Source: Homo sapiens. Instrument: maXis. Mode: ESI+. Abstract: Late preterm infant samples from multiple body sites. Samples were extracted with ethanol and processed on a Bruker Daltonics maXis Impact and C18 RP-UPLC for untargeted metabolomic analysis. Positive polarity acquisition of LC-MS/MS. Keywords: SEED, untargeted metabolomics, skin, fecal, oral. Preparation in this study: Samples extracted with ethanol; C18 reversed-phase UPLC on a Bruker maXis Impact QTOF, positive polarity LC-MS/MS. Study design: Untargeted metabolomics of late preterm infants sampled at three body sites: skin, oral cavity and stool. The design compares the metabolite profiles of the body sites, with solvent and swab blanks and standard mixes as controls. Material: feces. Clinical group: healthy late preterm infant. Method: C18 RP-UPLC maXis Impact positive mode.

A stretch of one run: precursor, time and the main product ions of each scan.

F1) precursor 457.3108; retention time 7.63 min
[119.0839, 75]
[189.1612, 240]
[207.1727, 467]
[215.1406, 109]
[229.1573, 371]
[231.1682, 74]
[233.1511, 271]
[247.1667, 152]
[399.3040, 536]
[400.3057, 174]
[437.3376, 270]
[438.3432, 101]
[455.3424, 298]
[457.3119, 10000]

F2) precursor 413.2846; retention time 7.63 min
[95.0854, 84]
[109.0999, 77]
[131.0827, 104]
[133.1024, 79]
[145.0975, 138]
[147.1164, 187]
[157.0965, 76]
[159.1131, 166]
[173.1310, 81]
[175.1475, 81]
[355.2791, 253]
[356.2834, 94]
[395.3677, 197]
[413.2843, 10000]

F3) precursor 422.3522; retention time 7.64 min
[71.0869, 1304]
[85.1007, 2019]
[89.0597, 10000]
[133.0842, 8008]
[134.0889, 732]
[134.9814, 479]
[151.0941, 1122]
[152.9937, 3997]
[162.9794, 3518]
[177.1096, 1417]
[180.9883, 8652]
[195.1196, 1013]
[198.9975, 1512]
[239.1460, 1824]

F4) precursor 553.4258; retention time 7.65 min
[89.0595, 5513]
[130.9996, 1766]
[133.0843, 7197]
[149.0104, 1847]
[167.0224, 1371]
[177.1098, 2067]
[197.1174, 3376]
[206.1225, 3359]
[243.1393, 1600]
[263.2346, 1188]
[319.1916, 1265]
[337.2020, 6641]
[374.2547, 10000]
[374.7558, 2930]

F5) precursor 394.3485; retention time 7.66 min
[71.0868, 1245]
[81.0697, 781]
[85.1010, 2537]
[89.0596, 9468]
[97.1012, 828]
[107.0698, 1384]
[133.0839, 10000]
[134.0902, 874]
[151.0943, 2119]
[177.1118, 1655]
[183.2116, 889]
[195.1199, 8994]
[337.2013, 1252]
[377.3210, 1702]

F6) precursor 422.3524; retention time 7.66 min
[71.0869, 1130]
[85.1000, 1322]
[89.0597, 9702]
[133.0842, 8120]
[134.9826, 746]
[151.0961, 755]
[152.9932, 3240]
[162.9769, 2288]
[177.1128, 1473]
[180.9867, 10000]
[195.1214, 952]
[198.9986, 1835]
[239.1467, 2659]
[337.1995, 928]

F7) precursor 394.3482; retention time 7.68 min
[83.0858, 1316]
[85.1004, 2581]
[89.0597, 8320]
[107.0696, 883]
[133.0844, 10000]
[151.0961, 4194]
[159.1161, 815]
[177.1108, 1707]
[195.1198, 8228]
[317.1763, 671]
[337.2037, 696]
[377.3247, 1816]
[378.3269, 747]
[391.7425, 866]

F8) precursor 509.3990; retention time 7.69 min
[85.1001, 1099]
[89.0591, 8599]
[95.0843, 947]
[105.0681, 1552]
[107.0691, 790]
[133.0848, 10000]
[149.0578, 1357]
[177.1096, 2554]
[279.2300, 1298]
[283.1719, 1437]
[337.2024, 1020]
[465.3690, 760]
[507.3094, 1956]
[507.3601, 978]

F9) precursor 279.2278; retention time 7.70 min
[79.0552, 1304]
[81.0694, 6670]
[95.0848, 10000]
[107.0858, 1229]
[109.1006, 4778]
[119.0852, 892]
[121.0999, 899]
[123.1160, 2656]
[131.0809, 1064]
[133.1013, 954]
[145.1008, 927]
[161.0620, 803]
[163.1475, 851]
[279.2289, 899]

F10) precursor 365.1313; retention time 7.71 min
[163.0242, 423]
[243.0949, 717]
[251.0752, 589]
[317.1755, 2056]
[335.1865, 3057]
[336.1887, 707]
[362.2266, 423]
[362.7320, 514]
[365.1307, 10000]

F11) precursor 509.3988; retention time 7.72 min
[81.0709, 1270]
[85.1014, 2546]
[89.0593, 10000]
[109.1016, 1794]
[123.1159, 1142]
[133.0831, 9781]
[134.0866, 1255]
[177.1081, 2532]
[255.2275, 3186]
[279.2263, 2992]
[283.1741, 1270]
[491.3063, 1205]
[506.3376, 1099]
[507.3008, 2639]

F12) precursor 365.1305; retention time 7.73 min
[105.0308, 712]
[243.0926, 607]
[251.0716, 418]
[317.1723, 1428]
[318.1765, 532]
[335.1819, 2219]
[336.1822, 482]
[353.1911, 433]
[365.1303, 10000]
